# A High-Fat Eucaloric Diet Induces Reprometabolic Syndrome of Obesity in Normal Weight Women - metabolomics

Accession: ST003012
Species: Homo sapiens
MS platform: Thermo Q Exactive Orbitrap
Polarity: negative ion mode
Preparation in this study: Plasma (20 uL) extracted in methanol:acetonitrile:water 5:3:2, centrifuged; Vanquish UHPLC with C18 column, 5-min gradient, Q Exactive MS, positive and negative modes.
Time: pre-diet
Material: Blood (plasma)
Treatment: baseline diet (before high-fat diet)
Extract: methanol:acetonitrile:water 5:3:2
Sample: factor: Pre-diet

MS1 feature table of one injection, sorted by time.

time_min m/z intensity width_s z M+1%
1.52 109.985 4.3e4 16 - -
1.52 572.984 4.2e4 3 - -
1.52 832.928 3.7e4 4 - -
1.52 640.971 3.4e4 2 - -
1.52 443.004 3.4e4 4 - -
1.52 942.962 3.4e4 4 - -
1.52 67.986 3.3e4 12 - -
1.52 476.965 3.3e4 8 - -
1.52 822.982 3.2e4 4 - -
1.52 69.016 3.1e4 19 - -
1.52 292.003 3.0e4 9 - -
1.52 580.957 2.9e4 2 - -
1.52 291.024 2.9e4 3 - -
1.52 127.008 2.8e4 4 - -
1.52 654.987 2.7e4 4 - -
1.52 558.968 2.7e4 8 - -
1.52 422.993 2.6e4 8 - -
1.52 928.948 2.5e4 3 - -
1.52 191.057 2.2e4 7 - -
1.52 600.972 2.2e4 3 - -
1.52 956.978 2.0e4 5 - -
1.52 142.011 6.0e4 13 - -
1.52 490.981 5.2e4 7 - -
1.52 656.997 4.5e4 6 - -
1.52 141.032 4.1e4 8 - -
1.52 151.012 2.2e4 4 - -
1.52 305.042 1.9e4 2 - -
1.52 83.000 1.8e4 3 - -
1.54 806.988 4.9e4 6 - -
1.54 586.999 2.4e4 3 - -
1.54 933.017 2.1e4 4 - -
1.54 687.008 3.4e5 6 1 16
1.54 701.024 3.1e5 6 - -
1.54 672.993 2.7e5 6 1 17
1.54 359.999 1.9e5 9 - -
1.54 427.019 1.5e5 8 1 14
1.54 769.011 1.1e5 6 1 31
1.54 783.027 8.9e4 6 1 25
1.54 724.985 6.7e4 5 - -
1.54 634.039 6.2e4 6 1 36
1.54 574.994 5.4e4 6 - -
1.54 278.996 5.1e4 7 - -
1.54 851.014 4.8e4 6 - -
1.54 504.997 4.6e4 7 - -
1.54 836.999 4.6e4 5 - -
1.54 865.029 3.3e4 6 - -
1.54 739.001 3.2e4 6 - -
1.54 888.991 3.0e4 6 - -
1.54 68.781 2.6e4 2 - -
1.54 67.224 2.5e4 5 - -
1.54 277.987 2.3e4 6 - -
1.55 797.042 4.2e4 6 - -
1.55 124.014 3.2e4 5 - -
1.55 408.978 3.1e4 10 - -
1.55 756.954 3.0e4 8 - -
1.55 224.015 2.0e4 2 - -
1.55 109.003 1.8e4 2 - -
1.55 131.045 1.9e4 3 - -
1.56 620.024 9.6e4 6 1 30
1.56 375.015 9.3e4 7 - -
1.56 716.042 4.0e4 6 - -
1.56 525.006 3.7e4 5 - -
1.56 77.893 1.5e4 2 - -
1.57 113.980 1.1e5 12 - -
1.57 73.015 4.2e4 42 - -
1.57 151.062 3.2e4 7 - -
1.57 112.988 2.6e4 2 - -
1.57 171.047 2.4e4 5 - -
1.57 83.010 2.3e4 8 - -
1.57 116.053 2.1e4 34 - -
1.57 143.990 2.0e4 3 - -
1.57 127.995 2.2e5 10 - -
1.57 130.050 2.5e4 3 - -
1.57 97.026 2.3e4 2 - -
1.57 139.014 2.1e4 5 - -
1.57 96.055 1.6e4 3 - -
1.58 715.039 1.6e5 6 - -
1.58 799.001 7.5e4 5 - -
1.58 702.027 7.0e4 5 - -
1.58 185.017 6.7e4 8 - -
1.58 340.990 3.5e4 12 - -
1.58 155.032 3.3e4 6 - -
1.58 156.040 2.7e4 7 - -
1.58 68.781 2.5e4 3 - -
1.58 822.962 2.2e4 5 - -
1.58 634.994 3.9e5 5 - -
1.58 633.036 3.4e5 6 - -
1.58 620.979 3.4e5 5 - -
1.58 702.982 2.4e5 5 - -
1.58 716.998 2.3e5 5 - -
1.58 649.010 2.2e5 5 1 19
1.58 442.002 1.5e5 8 - -
1.58 688.967 1.2e5 7 - -
1.58 731.013 1.0e5 4 1 19
1.58 404.004 1.0e5 6 - -
1.58 592.947 9.9e4 6 - -
1.58 568.010 8.2e4 4 - -
1.58 866.988 6.0e4 2 - -
1.58 576.952 4.5e4 7 - -
1.58 813.016 4.5e4 3 - -
1.58 487.002 4.1e4 5 - -
1.58 881.003 3.8e4 2 - -
1.58 852.973 3.5e4 6 - -
1.58 808.946 3.4e4 5 - -
1.58 607.967 3.1e4 5 - -
1.58 718.998 3.0e4 3 - -
1.58 890.950 2.9e4 5 - -
1.58 306.019 2.5e4 7 - -
1.58 896.978 2.3e4 2 - -
1.58 757.958 2.3e4 3 - -
1.58 704.982 2.2e4 2 - -
1.58 135.055 2.1e4 5 - -
1.58 112.998 2.1e4 4 - -
1.59 100.998 2.2e5 2 - -
1.59 124.000 9.9e4 11 - -
1.59 674.952 6.4e4 7 - -
1.59 209.999 2.9e4 9 - -
1.60 770.970 6.2e4 6 - -
1.60 726.942 3.3e4 6 - -
1.60 882.962 2.9e4 3 - -
1.60 508.965 2.6e4 5 - -
1.60 567.007 4.1e5 5 - -
1.60 141.020 2.5e5 8 1 8
1.60 524.960 2.2e5 6 1 12
1.60 606.963 1.9e5 7 - -
1.60 127.004 1.1e5 10 - -
1.60 553.994 1.1e5 5 - -
1.60 784.985 9.7e4 5 - -
1.60 635.998 8.1e4 5 1 40
1.60 664.984 7.6e4 4 - -
1.60 390.982 7.3e4 6 - -
1.60 704.940 7.2e4 5 - -
1.60 621.982 7.2e4 5 - -
1.60 486.007 7.1e4 5 - -
1.60 554.990 7.0e4 4 - -
1.60 322.995 6.8e4 6 - -
1.60 404.998 6.0e4 6 - -
1.60 800.959 5.4e4 5 - -
1.60 746.987 5.3e4 4 - -
1.60 227.101 5.2e4 8 - -
1.60 814.975 4.6e4 5 - -
1.60 703.985 4.5e4 5 - -
1.60 718.001 4.3e4 5 - -
1.60 658.954 3.8e4 7 - -
1.60 569.007 3.4e4 5 - -
1.60 644.939 3.3e4 8 - -
1.60 868.946 3.2e4 5 - -
1.60 740.957 3.0e4 4 - -
1.60 443.960 2.7e4 4 - -
1.60 652.967 2.5e4 4 - -
1.60 191.057 2.5e4 5 - -
1.60 638.952 2.3e4 3 - -
1.60 264.016 2.3e4 2 - -
1.61 732.972 7.3e4 5 - -
1.61 570.964 3.3e4 6 - -
1.61 689.971 2.7e4 4 - -
1.61 520.970 2.1e4 4 - -
1.62 140.998 5.5e4 2 - -
1.62 622.978 3.3e4 5 - -
1.62 506.955 2.2e4 4 - -
1.62 636.953 1.4e5 5 - -
1.62 650.968 1.4e5 5 - -
1.62 582.981 1.3e5 4 - -
1.62 718.956 9.6e4 5 - -
1.62 442.992 5.2e4 6 - -
1.62 786.943 4.4e4 4 - -
1.62 734.930 4.2e4 4 - -
1.62 562.936 3.9e4 6 - -
1.62 748.945 3.7e4 4 - -
1.62 494.950 3.6e4 5 - -
1.62 141.034 3.6e4 6 - -
1.62 510.980 3.4e4 5 - -
1.62 112.988 2.8e4 6 - -
1.62 794.930 2.8e4 5 - -
1.62 590.968 2.6e4 6 - -
1.62 502.976 2.6e4 4 - -
1.62 225.981 2.1e4 4 - -
1.63 568.965 1.9e5 5 - -
1.63 554.949 1.8e5 6 1 12
1.63 500.978 1.7e5 5 - -
1.63 622.937 9.2e4 5 - -
1.63 360.990 7.9e4 7 - -
1.63 690.925 4.2e4 4 - -
1.63 540.974 3.9e4 7 - -
1.63 488.960 3.6e4 5 - -
1.63 420.972 3.4e4 4 - -
1.63 630.924 3.0e4 5 - -
1.63 598.955 2.5e4 4 - -
1.63 660.935 2.4e4 5 - -
1.63 816.933 2.3e4 2 - -
1.63 802.917 2.1e4 3 - -
1.64 728.901 1.8e4 2 - -
1.64 666.942 4.1e4 5 - -
1.65 360.954 3.3e5 5 1 8
1.65 442.957 2.5e5 7 - -
1.65 418.975 2.0e5 5 - -
1.65 486.962 1.9e5 5 - -
1.65 472.946 1.8e5 5 - -
1.65 540.934 1.3e5 4 - -
1.65 126.996 1.1e5 5 - -
